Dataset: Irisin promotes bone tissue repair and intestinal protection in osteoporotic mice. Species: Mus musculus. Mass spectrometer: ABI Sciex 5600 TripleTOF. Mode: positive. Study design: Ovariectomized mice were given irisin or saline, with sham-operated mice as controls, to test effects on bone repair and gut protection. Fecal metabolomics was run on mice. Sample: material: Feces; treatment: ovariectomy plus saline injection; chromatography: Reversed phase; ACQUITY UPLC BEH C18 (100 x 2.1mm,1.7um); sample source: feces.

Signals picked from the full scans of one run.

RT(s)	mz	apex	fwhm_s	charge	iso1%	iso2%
72	150.078	5.4e6	5	-	-	-
72	180.137	5.0e6	5	-	-	-
72	154.038	2.0e6	3	-	-	-
72	245.077	1.8e6	5	-	-	-
72	278.125	1.6e6	4	-	-	-
72	182.068	1.4e6	6	-	-	-
72	147.077	1.3e6	5	-	-	-
72	267.145	1.1e6	4	-	-	-
72	162.059	9.6e5	3	-	-	-
72	83.050	8.9e5	62	-	-	-
73	186.053	6.3e6	3	-	-	-
73	211.108	2.4e6	8	-	-	-
73	519.705	2.3e6	3	-	-	-
73	258.096	2.1e6	3	-	-	-
73	89.043	1.9e6	3	-	-	-
73	853.357	1.7e6	3	-	-	-
73	245.161	9.1e6	7	1	11	-
73	154.050	8.5e6	5	-	-	-
73	213.124	6.2e6	7	-	-	-
73	215.103	5.1e6	8	-	-	-
73	260.197	4.5e6	6	-	-	-
73	402.188	4.2e6	5	-	-	-
73	326.124	3.7e6	5	-	-	-
73	218.085	3.6e6	6	-	-	-
73	191.045	3.4e6	3	-	-	-
73	417.188	2.5e6	4	-	-	-
73	182.089	1.8e6	5	-	-	-
73	179.082	1.7e6	3	-	-	-
73	202.071	1.6e6	5	-	-	-
73	339.167	1.3e6	4	-	-	-
73	152.107	1.2e6	3	-	-	-
73	247.093	1.1e6	3	-	-	-
73	379.172	1.1e6	7	-	-	-
73	338.146	1.0e6	3	-	-	-
73	200.140	1.0e6	3	-	-	-
74	154.087	4.4e6	5	-	-	-
74	197.092	2.0e6	9	-	-	-
74	211.145	1.9e6	5	-	-	-
74	132.066	1.4e6	6	-	-	-
74	385.161	1.1e6	5	-	-	-
74	200.056	1.0e6	3	-	-	-
75	91.055	6.5e6	6	-	-	-
75	288.192	5.9e6	4	1	14	-
75	190.071	5.8e6	5	-	-	-
75	95.050	4.2e6	6	-	-	-
75	268.094	3.0e6	5	-	-	-
75	146.060	1.6e6	5	-	-	-
75	151.035	1.1e6	14	-	-	-
75	121.065	7.8e6	80	-	-	-
75	205.119	7.4e6	5	-	-	-
75	241.155	3.5e6	17	-	-	-
75	82.538	3.2e6	15	-	-	-
75	244.118	3.0e6	5	-	-	-
75	266.187	2.1e6	10	-	-	-
75	318.120	1.8e6	7	-	-	-
75	172.061	1.4e6	7	-	-	-
75	139.075	1.4e6	8	-	-	-
75	371.146	1.3e6	3	-	-	-
75	240.110	1.3e6	4	-	-	-
75	235.001	1.1e6	4	-	-	-
75	381.187	9.4e5	13	-	-	-
75	212.053	9.0e5	4	-	-	-
75	367.151	8.5e5	3	-	-	-
76	160.145	5.5e6	5	-	-	-
76	185.129	3.8e6	9	-	-	-
76	222.080	3.2e6	6	-	-	-
76	274.104	3.1e6	6	-	-	-
76	226.156	2.9e6	9	-	-	-
76	260.161	2.5e6	11	-	-	-
76	172.108	2.1e6	5	-	-	-
76	236.150	1.9e6	5	-	-	-
76	329.135	1.7e6	14	-	-	-
76	109.020	1.3e6	6	-	-	-
76	84.960	1.2e6	35	-	-	-
76	232.130	1.2e6	8	-	-	-
76	82.014	9.6e5	28	-	-	-
76	110.009	9.0e5	9	-	-	-
76	145.123	8.6e5	50	-	-	-
77	142.098	6.5e6	5	-	-	-
77	256.093	3.7e6	7	-	-	-
77	164.057	2.1e6	4	-	-	-
77	218.114	1.9e6	6	-	-	-
77	194.140	1.9e6	4	-	-	-
77	301.224	1.6e6	5	-	-	-
77	188.116	1.1e6	8	-	-	-
77	98.985	8.7e5	28	-	-	-
77	94.046	8.7e5	39	-	-	-
77	306.166	8.5e5	3	-	-	-
77	159.149	5.4e6	5	-	-	-
78	158.081	6.4e6	7	-	-	-
78	212.103	2.4e6	18	-	-	-
78	288.203	1.3e6	6	-	-	-
78	346.092	1.3e6	5	-	-	-
78	323.183	1.1e6	10	-	-	-
78	252.127	9.5e5	6	-	-	-
78	124.076	8.6e5	7	-	-	-
79	408.223	5.7e6	5	1	16	-
79	314.124	3.8e6	11	1	15	-
79	221.093	3.7e6	5	-	-	-
79	132.096	2.7e6	9	-	-	-
79	426.234	1.8e6	6	-	-	-
79	296.134	1.2e6	7	-	-	-
79	132.096	4.8e6	7	-	-	-
80	170.093	2.8e6	6	-	-	-
81	175.108	8.4e6	7	1	7	-
81	79.055	4.4e6	52	-	-	-
81	198.160	3.2e6	7	-	-	-
81	202.144	1.7e6	7	-	-	-
81	203.103	8.7e5	15	-	-	-
81	219.134	8.3e6	7	1	9	-
81	259.129	7.8e6	12	1	11	-
81	84.081	6.0e6	9	-	-	-
81	178.090	3.5e6	5	-	-	-
81	198.113	2.4e6	7	-	-	-
81	206.085	1.9e6	7	-	-	-
81	181.097	1.8e6	18	-	-	-
81	231.080	1.8e6	11	-	-	-
81	205.196	1.8e6	94	-	-	-
81	445.121	1.5e6	49	-	-	-
81	129.103	1.5e6	9	-	-	-
81	497.199	1.1e6	8	-	-	-
81	281.052	1.1e6	45	-	-	-
81	98.061	1.1e6	24	-	-	-
81	317.172	1.0e6	10	-	-	-
81	245.096	1.0e6	7	-	-	-
81	276.156	8.8e5	10	-	-	-
81	335.182	8.6e5	10	-	-	-
82	294.119	4.0e6	7	-	-	-
82	206.103	2.0e6	7	-	-	-
82	243.146	1.6e6	7	-	-	-
82	129.066	1.4e6	6	-	-	-
82	193.098	9.5e5	13	-	-	-
83	156.139	6.3e6	6	1	10	-
83	276.108	4.6e6	7	-	-	-
83	371.102	2.3e6	42	1	29	-
83	231.146	1.2e6	7	-	-	-
83	365.172	1.0e6	8	-	-	-
83	299.062	9.9e5	45	-	-	-
83	196.097	4.8e6	7	-	-	-
83	256.085	3.8e6	7	-	-	-
83	117.055	1.9e6	7	-	-	-
83	227.067	9.2e5	6	-	-	-
84	269.089	3.9e6	7	-	-	-
84	250.094	1.6e6	5	-	-	-
84	137.065	8.9e5	7	-	-	-
85	226.108	4.1e6	8	-	-	-
85	195.113	2.4e6	12	-	-	-
85	210.077	1.7e6	5	-	-	-
85	240.135	1.7e6	7	-	-	-
85	395.203	1.6e6	14	-	-	-
85	330.203	1.1e6	6	-	-	-
85	97.102	1.0e6	64	-	-	-
86	185.092	7.8e6	14	1	10	-
86	261.145	6.8e6	16	1	12	-
86	346.198	5.9e6	8	1	14	-
86	314.208	5.9e6	5	1	16	-
86	238.108	1.5e6	9	-	-	-
86	187.145	1.4e6	6	-	-	-
86	207.080	1.4e6	8	-	-	-
86	291.192	1.3e6	10	-	-	-
86	258.134	1.3e6	14	-	-	-
86	285.145	1.2e6	17	-	-	-
86	280.166	1.2e6	8	-	-	-
86	254.162	1.1e6	6	-	-	-
86	192.102	1.0e6	8	-	-	-
86	156.113	9.8e5	5	-	-	-
86	208.101	9.7e5	6	-	-	-
86	273.127	9.4e5	8	-	-	-
86	271.264	9.3e5	35	-	-	-
86	198.124	9.3e5	8	-	-	-
87	133.100	4.0e6	12	-	-	-
87	217.155	1.6e6	10	-	-	-
87	230.139	1.6e6	15	-	-	-
87	237.135	9.9e5	7	-	-	-
87	409.183	9.1e5	13	-	-	-
87	184.108	2.0e6	9	-	-	-
87	153.128	1.7e6	160	-	-	-
87	312.156	1.1e6	8	-	-	-
88	221.190	2.3e6	210	-	-	-
88	259.075	1.4e6	15	-	-	-
88	355.071	9.2e5	45	-	-	-
89	222.080	3.1e6	10	-	-	-
89	217.101	2.1e6	8	-	-	-
89	167.057	1.4e6	9	-	-	-
89	294.218	8.9e5	5	-	-	-
90	140.082	9.2e6	6	1	5	-
90	154.050	1.9e6	8	-	-	-
90	270.145	1.3e6	19	-	-	-
90	137.133	1.1e6	64	-	-	-
90	267.098	1.1e6	7	-	-	-
91	244.203	3.1e6	6	-	-	-
91	159.149	3.0e6	7	-	-	-
91	143.034	2.2e6	101	-	-	-
91	174.055	1.2e6	10	-	-	-
91	159.113	1.1e6	12	-	-	-
91	238.156	8.7e5	6	-	-	-
91	218.139	6.1e6	10	1	12	-
91	115.112	4.7e6	54	-	-	-
91	203.140	4.5e6	14	-	-	-
91	144.066	3.9e6	19	-	-	-
